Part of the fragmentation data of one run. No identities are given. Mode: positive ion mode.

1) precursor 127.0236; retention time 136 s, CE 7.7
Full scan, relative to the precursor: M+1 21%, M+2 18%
'127.0236' '999'; '110.0080' '561'; '102.0461' '335'; '109.0272' '329'; '109.0743' '258'; '103.0530' '254'; '111.0442' '217'; '124.9672' '170'; '110.0951' '97'; '100.0745' '82'

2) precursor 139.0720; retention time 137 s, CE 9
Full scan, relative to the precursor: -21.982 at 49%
'139.0711' '999'; '121.0392' '817'; '120.0443' '776'; '100.9546' '297'; '122.0390' '241'; '112.9951' '188'; '115.0511' '187'; '112.0736' '178'; '118.9449' '169'; '111.0937' '164'; '118.9909' '162'; '110.0696' '98'; '121.9759' '87'; '100.9287' '45'; '125.0763' '40'; '121.0693' '28'

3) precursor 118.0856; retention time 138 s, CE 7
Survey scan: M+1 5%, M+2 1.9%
'118.0856' '999'; '117.0572' '11'; '118.0647' '10'; '118.1261' '6'

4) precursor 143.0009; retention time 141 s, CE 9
'100.9559' '999'; '115.0536' '944'; '117.0685' '689'; '127.0243' '458'; '128.0618' '453'; '140.0466' '441'; '118.0653' '430'; '124.1094' '394'; '143.0006' '374'; '102.9929' '271'; '100.8937' '219'; '125.1146' '146'; '101.9301' '140'; '113.8540' '116'; '126.9450' '87'

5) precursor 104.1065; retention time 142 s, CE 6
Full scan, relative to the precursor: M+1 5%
'104.1065' '999'; '104.4862' '14'; '104.1447' '7'

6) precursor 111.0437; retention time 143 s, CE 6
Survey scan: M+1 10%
'111.0438' '999'; '111.0801' '177'; '110.0698' '22'; '110.1025' '14'

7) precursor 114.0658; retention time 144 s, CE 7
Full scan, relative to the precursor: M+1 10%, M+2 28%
'114.0655' '999'; '113.9624' '65'; '113.0236' '60'; '113.1082' '58'; '114.1244' '18'; '112.9546' '15'

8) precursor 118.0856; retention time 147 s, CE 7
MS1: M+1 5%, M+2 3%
'118.0852' '999'; '117.0684' '9'

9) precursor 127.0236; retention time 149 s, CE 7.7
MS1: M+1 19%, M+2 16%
'127.0236' '999'; '114.9456' '316'; '103.0530' '219'; '117.0572' '218'; '114.9664' '159'; '109.0270' '111'; '100.9322' '103'

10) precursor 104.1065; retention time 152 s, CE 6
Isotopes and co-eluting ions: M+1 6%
'104.1064' '999'; '104.1447' '7'

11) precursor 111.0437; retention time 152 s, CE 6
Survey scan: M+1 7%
'111.0438' '999'; '111.0806' '211'; '110.0696' '59'; '110.0592' '44'; '110.0963' '20'

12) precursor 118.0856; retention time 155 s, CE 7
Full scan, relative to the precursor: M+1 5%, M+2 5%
'118.0856' '999'; '118.0636' '27'; '117.0571' '7'; '117.9556' '7'

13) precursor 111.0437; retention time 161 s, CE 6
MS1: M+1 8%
'111.0436' '999'; '111.0787' '161'; '111.1064' '35'; '110.0728' '26'; '110.0587' '14'

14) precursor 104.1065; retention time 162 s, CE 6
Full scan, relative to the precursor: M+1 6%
'104.1061' '999'

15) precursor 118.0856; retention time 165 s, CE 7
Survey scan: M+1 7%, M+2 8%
'118.0852' '999'; '100.9694' '31'; '103.0530' '8'

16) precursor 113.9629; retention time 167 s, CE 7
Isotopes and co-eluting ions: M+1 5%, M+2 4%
'113.9625' '999'; '100.9392' '50'

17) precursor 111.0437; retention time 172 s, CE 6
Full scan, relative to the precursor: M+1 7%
'111.0437' '999'; '111.1170' '28'; '111.0782' '26'; '110.0602' '22'

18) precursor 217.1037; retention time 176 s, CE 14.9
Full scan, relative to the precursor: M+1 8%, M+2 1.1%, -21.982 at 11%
'217.1031' '999'; '158.9711' '36'; '114.9806' '35'; '130.9699' '12'; '116.9968' '6'

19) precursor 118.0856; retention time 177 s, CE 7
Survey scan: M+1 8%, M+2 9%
'118.0853' '999'; '100.0283' '19'; '101.0161' '10'; '102.0361' '6'

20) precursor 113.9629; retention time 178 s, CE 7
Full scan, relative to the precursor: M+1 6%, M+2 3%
'113.9626' '999'; '114.0648' '257'; '114.1102' '116'; '113.1047' '64'; '114.0909' '57'; '113.0601' '57'; '114.1256' '40'; '113.0229' '32'; '114.0246' '28'

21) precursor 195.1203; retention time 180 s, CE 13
'138.0651' '999'; '110.0698' '203'; '139.0681' '122'; '135.0435' '95'; '123.0413' '41'; '111.0548' '35'; '109.0389' '35'; '133.0830' '32'; '103.0109' '32'; '107.0479' '30'

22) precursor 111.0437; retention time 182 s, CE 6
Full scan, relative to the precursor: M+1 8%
'111.0428' '999'; '111.0786' '67'; '110.0590' '37'; '111.0995' '6'

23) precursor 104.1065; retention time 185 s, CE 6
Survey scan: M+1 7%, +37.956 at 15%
'104.1063' '999'; '104.0699' '59'; '103.0528' '31'; '104.5794' '13'

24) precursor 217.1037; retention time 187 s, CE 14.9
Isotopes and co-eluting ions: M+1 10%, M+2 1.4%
'217.1045' '999'; '100.9298' '80'; '116.9959' '52'; '178.9098' '48'; '158.9740' '41'; '114.9826' '38'; '112.9883' '37'; '115.9899' '18'; '159.9809' '14'; '114.9461' '13'; '159.0797' '13'; '158.0577' '11'; '198.9995' '11'; '107.0497' '5'

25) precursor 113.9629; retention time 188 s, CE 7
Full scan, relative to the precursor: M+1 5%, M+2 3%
'113.9627' '999'; '100.9426' '55'; '110.9706' '28'

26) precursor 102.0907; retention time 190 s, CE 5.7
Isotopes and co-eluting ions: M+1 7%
'102.0906' '999'; '102.0514' '32'; '101.0789' '27'; '101.0266' '21'

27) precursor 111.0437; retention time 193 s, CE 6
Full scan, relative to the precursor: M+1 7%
'111.0433' '999'; '111.0808' '59'; '111.1023' '7'

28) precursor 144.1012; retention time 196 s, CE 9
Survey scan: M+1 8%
'144.1012' '999'; '102.0536' '15'

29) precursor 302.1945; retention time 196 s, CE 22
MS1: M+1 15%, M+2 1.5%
'102.0907' '999'; '123.1169' '320'; '302.1942' '66'; '185.8801' '36'; '184.1682' '34'

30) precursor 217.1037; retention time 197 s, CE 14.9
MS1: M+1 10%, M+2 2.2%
'217.1035' '999'; '158.9733' '321'; '114.9830' '201'; '112.9678' '112'; '172.0911' '69'; '147.0564' '60'; '128.9975' '53'; '127.0745' '51'; '140.9589' '46'; '199.0004' '46'; '115.9782' '40'; '159.9240' '40'; '141.0407' '39'; '112.9528' '36'; '102.0901' '33'; '122.9504' '31'; '175.1496' '28'; '113.9734' '27'; '128.0618' '26'; '134.9180' '25'; '116.9629' '22'; '198.9264' '20'

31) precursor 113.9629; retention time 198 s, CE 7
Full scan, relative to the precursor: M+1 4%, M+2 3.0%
'113.9628' '999'; '114.0659' '543'; '113.1070' '188'; '114.0893' '158'; '112.9528' '73'; '114.1275' '61'; '113.0590' '56'

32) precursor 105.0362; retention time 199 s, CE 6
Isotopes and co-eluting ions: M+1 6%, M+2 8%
'105.0359' '999'; '105.0705' '330'; '104.1056' '117'; '105.1101' '71'; '104.9638' '41'; '104.0561' '12'

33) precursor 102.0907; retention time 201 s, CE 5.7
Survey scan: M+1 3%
'102.0905' '999'; '102.1173' '31'

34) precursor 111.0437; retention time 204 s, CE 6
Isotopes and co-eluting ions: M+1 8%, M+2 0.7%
'111.0438' '999'; '111.0771' '61'

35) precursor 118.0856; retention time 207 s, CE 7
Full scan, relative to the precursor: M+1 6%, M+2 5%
'118.0853' '999'; '118.0644' '352'; '117.0558' '86'; '116.9931' '15'; '118.1448' '12'; '118.1192' '10'

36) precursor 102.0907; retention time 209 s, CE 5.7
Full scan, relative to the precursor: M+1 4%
'102.0913' '999'; '102.1267' '150'; '101.0867' '92'; '102.0470' '54'; '100.9448' '20'

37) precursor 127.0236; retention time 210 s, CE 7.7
'127.0233' '999'; '103.0530' '598'; '102.0447' '453'; '101.0373' '286'; '124.9672' '199'; '110.9611' '97'; '100.9390' '79'

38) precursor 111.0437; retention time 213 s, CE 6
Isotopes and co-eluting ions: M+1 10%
'111.0435' '999'; '111.0778' '52'; '110.0839' '16'; '110.0694' '14'

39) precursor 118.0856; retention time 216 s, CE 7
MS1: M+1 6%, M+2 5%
'118.0856' '999'; '102.0351' '9'

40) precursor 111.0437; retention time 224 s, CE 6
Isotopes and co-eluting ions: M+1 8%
'111.0437' '999'; '111.0796' '67'; '110.0696' '12'

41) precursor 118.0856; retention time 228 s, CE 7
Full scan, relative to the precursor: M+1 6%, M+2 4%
'118.0857' '999'; '101.0187' '8'; '103.0561' '7'

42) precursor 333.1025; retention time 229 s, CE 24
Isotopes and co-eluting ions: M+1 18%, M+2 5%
'333.1021' '999'; '230.0442' '467'; '198.9279' '63'; '166.0058' '35'; '231.0514' '29'; '113.9841' '28'; '178.1059' '27'; '206.0756' '26'; '229.0355' '25'; '292.0686' '22'; '244.0608' '22'; '176.0196' '21'; '279.0607' '21'; '113.0490' '19'; '102.1096' '19'; '139.9566' '18'; '256.9548' '17'; '277.0513' '17'; '217.0964' '16'; '154.0855' '16'; '259.1427' '15'

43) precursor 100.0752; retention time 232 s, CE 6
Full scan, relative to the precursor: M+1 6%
'100.0749' '999'

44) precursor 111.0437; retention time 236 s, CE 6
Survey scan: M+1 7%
'111.0438' '999'; '111.0790' '36'; '110.0596' '11'; '111.0950' '6'

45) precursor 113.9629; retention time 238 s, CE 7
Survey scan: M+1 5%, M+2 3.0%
'113.9630' '999'; '100.9413' '82'

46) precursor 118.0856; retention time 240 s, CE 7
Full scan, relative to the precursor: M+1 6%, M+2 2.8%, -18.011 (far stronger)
'118.0855' '999'; '118.0644' '138'; '117.0571' '10'

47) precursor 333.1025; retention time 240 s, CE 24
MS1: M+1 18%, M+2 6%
'333.1030' '999'; '230.0448' '458'; '126.0989' '28'; '198.9272' '25'; '237.0581' '23'; '113.9732' '20'; '219.0691' '19'; '185.8844' '15'; '292.8044' '15'; '277.0512' '15'; '162.0088' '14'; '197.0002' '14'; '163.0352' '14'

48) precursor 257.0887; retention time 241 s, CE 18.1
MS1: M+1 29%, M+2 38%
'221.1113' '999'; '158.0208' '815'; '198.9998' '259'; '159.0226' '212'; '160.0202' '207'; '140.9589' '167'; '257.0902' '155'; '222.1113' '137'; '138.9614' '133'; '183.0670' '123'; '122.0444' '116'; '180.9887' '72'; '123.0449' '63'; '156.0104' '54'; '122.9478' '53'; '158.9739' '52'; '135.0435' '52'; '176.0319' '47'; '126.9773' '42'; '182.0807' '41'; '122.9889' '40'; '197.0012' '40'

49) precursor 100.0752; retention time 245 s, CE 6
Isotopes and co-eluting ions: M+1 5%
'100.0753' '999'; '100.1130' '32'; '100.1294' '21'; '100.1396' '9'

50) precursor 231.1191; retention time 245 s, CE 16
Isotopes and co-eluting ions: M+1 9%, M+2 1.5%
'231.1188' '999'; '172.9900' '29'; '173.9977' '22'; '177.0930' '19'; '158.0571' '18'; '178.9220' '12'; '150.9108' '11'; '145.0156' '10'; '199.0585' '7'; '129.1038' '6'

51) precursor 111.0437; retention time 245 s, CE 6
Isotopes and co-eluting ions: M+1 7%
'111.0438' '999'; '111.0798' '92'

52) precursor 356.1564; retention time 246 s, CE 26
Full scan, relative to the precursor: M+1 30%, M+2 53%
'221.1123' '999'; '158.0201' '735'; '257.0898' '672'; '261.0204' '295'; '258.0913' '199'; '199.0390' '124'; '274.0973' '108'; '169.0620' '92'; '222.1112' '91'; '183.0653' '78'; '272.0775' '70'; '223.1146' '67'; '224.1239' '65'; '285.1651' '63'; '259.0857' '62'; '310.2003' '60'; '166.0820' '59'; '166.9343' '59'; '109.0273' '54'; '180.0487' '54'; '150.9125' '49'; '131.1176' '49'

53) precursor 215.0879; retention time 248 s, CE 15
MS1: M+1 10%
'215.0878' '999'; '158.0199' '947'; '112.9876' '573'; '112.9666' '528'; '123.0787' '515'; '134.0973' '305'; '160.0864' '291'; '138.9647' '288'; '114.0883' '287'; '128.0185' '286'; '154.1238' '275'; '196.0805' '265'; '141.0487' '263'; '135.0889' '244'; '114.9828' '234'; '160.9817' '231'; '145.1031' '216'; '178.9933' '199'; '113.9841' '180'; '117.0194' '179'; '119.0854' '176'; '142.9516' '168'

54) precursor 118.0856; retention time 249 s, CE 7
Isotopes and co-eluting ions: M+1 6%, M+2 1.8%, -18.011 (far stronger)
'118.0855' '999'; '100.0771' '9'

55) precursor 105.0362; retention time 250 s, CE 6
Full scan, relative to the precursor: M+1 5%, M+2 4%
'105.0360' '999'; '105.0685' '134'; '104.1057' '15'

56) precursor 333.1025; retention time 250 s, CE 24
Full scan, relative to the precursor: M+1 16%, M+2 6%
'333.1025' '999'; '230.0450' '450'; '231.0479' '39'; '198.9291' '26'; '298.1265' '20'; '183.0658' '18'; '259.0811' '18'; '235.0927' '16'; '115.0723' '16'

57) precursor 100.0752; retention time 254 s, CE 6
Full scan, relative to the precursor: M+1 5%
'100.0752' '999'; '100.1118' '8'

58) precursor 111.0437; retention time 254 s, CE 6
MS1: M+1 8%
'111.0436' '999'; '111.0788' '127'; '111.1023' '14'

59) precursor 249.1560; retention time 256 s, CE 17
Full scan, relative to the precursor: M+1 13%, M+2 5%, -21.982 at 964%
'249.1557' '999'; '189.0721' '197'; '147.0609' '196'; '232.0719' '117'; '159.0871' '116'; '191.9405' '110'; '160.0927' '86'; '188.0698' '73'; '119.0666' '57'; '148.9547' '51'; '150.9140' '49'; '233.1142' '46'; '119.0476' '45'; '115.9753' '42'; '109.0635' '40'; '113.9775' '39'; '146.0591' '39'; '131.9488' '38'; '203.1030' '38'; '132.9735' '37'; '139.0720' '37'; '178.9190' '36'

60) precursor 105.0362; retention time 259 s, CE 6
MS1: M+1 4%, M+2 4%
'105.0363' '999'; '103.0539' '18'

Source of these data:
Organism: Homo sapiens
MS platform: Agilent 6550 QTOF
Material: follicular fluid
Method: RPLC positive mode
Sample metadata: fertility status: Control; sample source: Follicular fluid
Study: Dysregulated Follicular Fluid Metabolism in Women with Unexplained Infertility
